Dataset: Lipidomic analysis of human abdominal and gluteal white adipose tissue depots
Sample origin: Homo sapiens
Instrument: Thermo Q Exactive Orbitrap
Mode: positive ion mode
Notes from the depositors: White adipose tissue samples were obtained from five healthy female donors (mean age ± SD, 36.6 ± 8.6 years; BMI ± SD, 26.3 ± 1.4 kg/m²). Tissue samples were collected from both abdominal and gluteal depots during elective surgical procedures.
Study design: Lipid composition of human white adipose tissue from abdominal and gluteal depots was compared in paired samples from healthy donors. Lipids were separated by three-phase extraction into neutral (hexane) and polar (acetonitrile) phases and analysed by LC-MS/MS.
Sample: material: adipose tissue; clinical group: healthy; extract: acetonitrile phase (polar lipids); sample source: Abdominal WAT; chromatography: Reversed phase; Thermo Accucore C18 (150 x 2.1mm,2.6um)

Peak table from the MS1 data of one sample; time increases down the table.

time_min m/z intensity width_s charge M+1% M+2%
0.23 416.2666 2.1e4 24 - - -
0.36 348.8777 2.4e4 19 - - -
0.40 580.9195 2.7e4 24 - - -
0.40 571.8466 2.3e4 13 - - -
0.45 288.1812 2.4e4 22 - - -
0.50 317.1155 2.7e4 14 - - -
0.50 425.3672 2.5e4 19 - - -
0.50 684.5782 2.3e4 24 - - -
0.54 497.4253 2.2e4 30 - - -
0.54 278.9014 2.1e4 24 - - -
0.58 336.1292 2.8e4 24 - - -
0.58 344.2996 2.2e4 24 - - -
0.63 294.2148 2.2e4 19 - - -
0.67 558.9061 2.4e4 13 - - -
0.76 328.2484 5.3e5 13 - - -
0.76 376.2337 1.7e5 21 - - -
0.81 498.9018 4.8e5 10 - - -
0.81 349.3217 3.7e5 11 - - -
0.81 611.3906 2.5e5 18 - - -
0.85 284.2213 3.2e5 19 - - -
0.85 260.1495 3.0e5 11 - - -
0.85 429.2366 2.4e5 11 - - -
0.85 257.1368 1.8e5 19 - - -
0.85 474.3435 1.3e5 18 - - -
0.89 324.2900 6.4e5 8 - - -
0.89 309.2276 5.3e5 16 - - -
0.89 838.5433 4.9e5 16 1 53 -
0.89 362.2696 4.0e5 8 - - -
0.89 400.1856 3.8e5 19 - - -
0.89 450.3221 3.0e5 11 - - -
0.89 261.2223 2.9e5 13 - - -
0.89 267.1578 2.4e5 19 - - -
0.89 358.2591 2.4e5 29 - - -
0.89 315.1785 2.2e5 16 - - -
0.89 340.2854 1.6e5 16 - - -
0.89 388.2698 1.4e5 18 - - -
0.94 334.2381 6.4e5 8 - - -
0.98 996.6010 5.0e5 21 1 57 -
0.98 513.8099 3.5e5 21 2 66 -
0.98 423.1999 2.8e5 24 - - -
0.98 570.8257 1.5e5 32 2 93 -
1.03 463.8020 5.5e5 24 2 50 -
1.03 460.3426 4.7e5 14 1 42 -
1.03 294.8614 4.6e5 24 3 67 -
1.03 342.3006 4.4e5 11 - - -
1.03 253.1808 4.4e5 16 - - -
1.03 418.2443 3.4e5 13 - - -
1.03 520.8175 2.5e5 21 2 69 -
1.03 362.8664 2.2e5 233 - - -
1.03 456.7940 2.2e5 29 - - -
1.03 280.1855 2.0e5 24 - - -
1.03 294.8790 1.7e5 209 - - -
1.03 400.2704 1.6e5 18 - - -
1.03 293.1734 1.6e5 27 - - -
1.03 297.2063 1.4e5 21 - - -
1.03 299.1846 1.3e5 16 - - -
1.07 277.1779 5.4e5 11 - - -
1.07 768.5378 2.9e5 27 - - -
1.07 313.2377 2.8e5 43 - - -
1.07 255.1593 2.5e5 19 - - -
1.07 281.2112 2.4e5 29 - - -
1.07 342.2642 2.0e5 37 - - -
1.07 405.7780 1.9e5 19 - - -
1.07 316.2484 1.9e5 21 - - -
1.07 412.7679 1.7e5 29 2 62 -
1.07 335.2202 1.5e5 30 - - -
1.12 266.1750 6.2e5 16 - - -
1.12 434.7809 5.4e5 24 2 58 -
1.12 256.8510 5.2e5 27 - - -
1.12 461.3275 5.1e5 14 - - -
1.12 306.2795 4.5e5 13 - - -
1.12 330.2642 4.4e5 13 - - -
1.12 414.2855 4.0e5 8 - - -
1.12 311.1851 3.8e5 11 - - -
1.12 358.2958 3.2e5 38 - - -
1.12 395.2882 3.2e5 11 - - -
1.12 341.1959 2.9e5 11 - - -
1.12 256.2637 2.7e5 16 - - -
1.12 285.2061 2.4e5 19 - - -
1.12 265.1803 2.3e5 24 - - -
1.12 361.2345 2.3e5 16 - - -
1.12 362.2891 2.1e5 24 - - -
1.12 332.8720 2.0e5 24 - - -
1.12 271.1901 2.0e5 21 - - -
1.12 439.8161 2.0e5 13 - - -
1.12 307.1894 1.9e5 24 - - -
1.12 312.2536 1.9e5 54 - - -
1.12 375.7675 1.8e5 35 - - -
1.12 284.8704 1.8e5 455 - - -
1.12 390.3222 1.8e5 169 - - -
1.12 302.2331 1.7e5 27 - - -
1.12 372.2750 1.6e5 13 - - -
1.12 341.2325 1.3e5 29 - - -
1.12 447.7887 1.2e5 24 - - -
1.16 251.2009 4.1e5 35 - - -
1.16 358.2015 3.8e5 11 - - -
1.16 417.3014 3.5e5 16 - - -
1.16 608.3810 3.2e5 11 - - -
1.16 356.2797 2.7e5 16 - - -
1.16 279.1956 2.1e5 21 - - -
